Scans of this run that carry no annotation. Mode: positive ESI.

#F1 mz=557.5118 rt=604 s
87.0451 21
158.9630 23
170.0365 31
217.0782 21
226.9567 37
254.0552 19
415.2351 22
424.9353 18
509.4067 20
515.3212 35
541.3827 20
554.3517 35
554.4452 25
557.5078 100

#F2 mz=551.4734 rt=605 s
90.9765 46
117.0936 19
148.0140 20
151.1097 18
175.0337 18
177.1183 21
191.0333 23
200.9566 18
215.9332 18
229.1461 18
266.1250 18
298.3510 68
299.3550 27
551.4695 100

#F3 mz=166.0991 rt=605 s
83.0565 4
84.0437 4
124.0872 65
125.0824 4
148.0865 5
166.0981 100

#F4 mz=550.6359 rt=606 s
87.0433 9
90.9750 13
123.0333 7
152.0083 8
157.0888 7
158.9686 9
237.9652 6
247.9833 8
281.0706 7
312.1263 6
343.1507 6
437.0995 7
547.2703 10
550.6374 100

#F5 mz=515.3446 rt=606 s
83.0576 41
152.9635 45
158.9604 100
216.9137 44
226.9128 67
244.0462 44
254.0547 41
263.9569 41
264.9858 42
331.9531 67
377.3377 42
385.9867 40
399.9335 44
513.5077 43

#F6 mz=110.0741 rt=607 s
88.0040 11
108.5166 14
110.0709 100

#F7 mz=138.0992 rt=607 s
120.0563 79
121.0822 100
121.0982 97
122.0866 65
123.0693 56

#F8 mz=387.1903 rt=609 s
90.9746 34
101.0722 59
134.1034 33
135.0027 36
160.0971 34
169.0342 76
191.0162 89
195.9722 49
216.9238 77
341.1938 39
371.2127 34
385.2357 67
385.2610 100
385.2997 100

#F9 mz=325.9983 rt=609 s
90.9761 100
104.0083 17
116.9938 8
135.0046 8
147.0140 23
148.0126 7
158.9643 91
159.9456 9
191.0135 26
219.1200 10
232.1636 7
239.0226 9
251.1242 10
256.0030 9

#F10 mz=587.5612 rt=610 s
135.8810 8
158.9658 10
195.9749 12
263.9555 9
331.9502 7
352.9040 7
374.9968 7
476.8060 7
494.9075 12
496.9022 10
558.0178 12
585.9189 7
586.0540 10
587.5524 100

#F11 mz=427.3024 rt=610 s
87.9809 24
90.9757 58
101.0717 26
112.0833 35
158.9657 40
166.0621 28
178.0962 24
216.9159 23
225.8803 29
226.9531 100
316.9725 31
341.0828 29
425.2181 48
425.2933 36

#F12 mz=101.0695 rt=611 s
83.0828 1
101.0710 100

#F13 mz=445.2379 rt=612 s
90.9744 30
158.9687 24
192.0211 10
195.9743 28
202.9772 12
213.9899 13
226.9597 18
263.9592 35
331.9445 24
336.9919 12
399.2285 11
443.0531 11
443.2681 17
443.3368 100

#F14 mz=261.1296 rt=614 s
90.9828 10
120.9839 6
124.0887 5
126.0064 4
126.0282 29
147.0797 8
148.0813 8
158.9692 8
173.1086 5
176.0482 5
216.1370 5
219.9893 6
231.1215 4
261.1324 100

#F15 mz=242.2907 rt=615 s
85.1009 40
90.9720 42
107.9634 41
147.0972 23
158.9940 24
172.0906 30
173.9875 29
195.9716 100
200.1560 34
203.0984 23
213.1021 24
213.9780 34
225.1221 22
227.1194 29

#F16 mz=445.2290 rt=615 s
148.0148 11
158.9684 9
190.0255 12
195.9685 14
226.9532 20
308.9627 8
315.1009 9
399.2479 15
408.2941 9
435.1787 9
443.1875 11
443.2227 10
443.2904 26
443.3352 100

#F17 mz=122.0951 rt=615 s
83.0620 4
122.0967 100

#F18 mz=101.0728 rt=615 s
79.0814 2
101.0712 100

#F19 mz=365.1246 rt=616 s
89.9942 11
90.9755 57
150.0376 19
158.9654 97
168.0406 11
226.9546 100
231.0630 22
231.0858 11
298.9809 10
304.7066 10
305.1570 14
363.1652 19
363.2155 10
363.2623 16

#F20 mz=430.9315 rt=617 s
90.9743 55
101.0716 8
123.0841 7
158.9659 30
159.9808 9
160.9692 7
216.9011 7
226.9518 100
227.9608 9
286.9920 7
298.9807 6
415.2775 8
429.2847 54
429.3182 26

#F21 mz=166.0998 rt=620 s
79.0505 3
81.0866 3
82.0371 3
124.0872 84
125.0878 13
149.0872 3
166.0987 100

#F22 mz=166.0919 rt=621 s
85.0421 5
107.0670 4
123.0867 5
124.0875 100
125.0696 13
125.0899 9
126.0591 3
149.0749 6

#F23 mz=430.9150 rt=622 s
90.9771 55
158.9649 90
159.9678 9
226.9510 100
227.9555 12
230.9907 10
254.9719 9
280.0894 10
297.0573 9
362.9359 10
428.3159 14
429.1934 14
429.2379 14
429.2866 51

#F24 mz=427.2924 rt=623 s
89.0584 21
90.9775 43
106.9616 23
178.0812 23
181.0852 26
226.9255 27
226.9532 100
230.0823 21
309.1436 25
337.4074 23
397.1832 23
425.1741 30
425.2123 62
425.2593 27

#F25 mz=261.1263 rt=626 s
90.9777 65
91.9762 27
97.0750 31
108.9875 41
110.0256 38
122.0158 31
125.0300 30
126.0281 100
158.9660 34
161.0948 42
220.1470 31
222.9747 38
243.1799 32
245.8770 30

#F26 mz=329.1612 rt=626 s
90.9778 56
92.9794 7
123.0413 8
124.0881 15
137.0560 7
147.0052 11
158.9665 15
176.1411 8
181.0866 7
195.0976 7
207.1243 11
227.0699 7
327.2175 10
329.1612 100

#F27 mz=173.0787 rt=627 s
99.0702 9
113.0968 8
130.0605 29
133.0790 9
159.0922 10
173.0769 100

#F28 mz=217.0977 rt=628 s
80.9470 100
82.9413 26
90.9021 21
90.9784 79
91.0078 16
135.8733 27
137.0931 22
159.0903 16

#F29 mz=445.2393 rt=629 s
152.9568 5
158.9644 6
226.9564 7
263.9628 12
331.9438 9
360.1887 5
371.1899 5
377.2253 6
399.2384 8
399.9266 6
399.9529 6
443.2964 21
443.3374 57
445.2445 100

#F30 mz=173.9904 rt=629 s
119.0597 18
131.0788 18
133.0784 19
173.9895 100

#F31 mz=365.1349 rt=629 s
82.9497 8
90.9762 45
123.0445 6
152.9573 6
158.9652 29
159.9665 6
162.9985 12
191.0694 6
226.9514 57
227.1569 7
249.1393 6
297.1327 6
363.1719 7
365.1371 100

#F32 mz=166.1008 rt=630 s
107.0602 5
123.0926 2
124.0867 52
125.0851 7
148.0880 3
149.0848 2
166.0978 100

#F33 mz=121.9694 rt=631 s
98.9457 5
118.0246 8
120.0800 6
121.9656 100

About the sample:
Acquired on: impact
Run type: blank
Method: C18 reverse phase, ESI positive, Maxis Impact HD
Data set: Malawi Legume Study
Accession: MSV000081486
